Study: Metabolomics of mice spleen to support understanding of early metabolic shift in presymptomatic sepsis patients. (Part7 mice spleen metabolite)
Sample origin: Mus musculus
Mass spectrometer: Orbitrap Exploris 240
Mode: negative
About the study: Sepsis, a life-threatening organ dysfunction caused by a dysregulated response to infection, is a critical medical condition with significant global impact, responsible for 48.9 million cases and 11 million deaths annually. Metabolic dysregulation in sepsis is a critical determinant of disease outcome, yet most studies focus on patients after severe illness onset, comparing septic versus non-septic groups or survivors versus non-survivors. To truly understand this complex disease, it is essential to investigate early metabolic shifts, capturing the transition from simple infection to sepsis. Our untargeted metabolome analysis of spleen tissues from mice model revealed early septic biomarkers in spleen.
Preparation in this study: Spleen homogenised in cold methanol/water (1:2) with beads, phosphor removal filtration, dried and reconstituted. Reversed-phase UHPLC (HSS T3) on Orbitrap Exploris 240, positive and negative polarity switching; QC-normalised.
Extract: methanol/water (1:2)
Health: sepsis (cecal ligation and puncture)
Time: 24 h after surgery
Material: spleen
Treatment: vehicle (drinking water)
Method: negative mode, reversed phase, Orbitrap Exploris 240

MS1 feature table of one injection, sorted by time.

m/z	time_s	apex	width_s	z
349.829	3	8.6e4	10	1
133.906	4	6.3e4	5	-
201.889	6	1.8e5	12	-
163.847	7	1.2e5	10	-
342.832	7	3.8e4	8	-
203.886	7	1.0e5	12	-
234.924	7	6.5e4	14	-
157.899	8	9.8e4	10	-
123.878	8	6.1e4	12	-
224.896	8	5.6e4	12	-
159.897	8	4.9e4	10	-
108.989	8	4.8e4	16	-
197.808	8	4.5e4	8	-
195.811	8	4.2e4	8	-
255.822	8	3.5e4	10	-
152.979	9	1.8e5	21	-
133.907	9	8.4e4	5	-
148.879	9	6.7e4	11	-
165.844	9	4.5e4	8	-
466.758	9	3.6e4	10	-
150.983	9	8.2e4	30	-
193.857	9	3.4e4	7	-
219.863	10	1.3e5	9	-
187.873	10	1.3e5	10	-
209.834	10	1.1e5	10	-
161.850	10	1.0e5	11	-
143.884	10	5.3e4	10	-
328.894	10	4.4e4	18	-
344.829	10	3.8e4	10	-
169.925	11	1.1e5	13	-
184.957	11	6.8e4	18	-
334.880	11	5.5e4	15	-
660.710	12	3.5e4	24	-
525.808	13	4.4e4	9	-
646.686	13	4.1e4	6	-
656.715	14	2.3e5	11	1
138.860	14	7.6e4	19	-
232.931	14	7.1e4	48	-
146.935	14	6.5e4	18	-
189.932	14	5.9e4	20	-
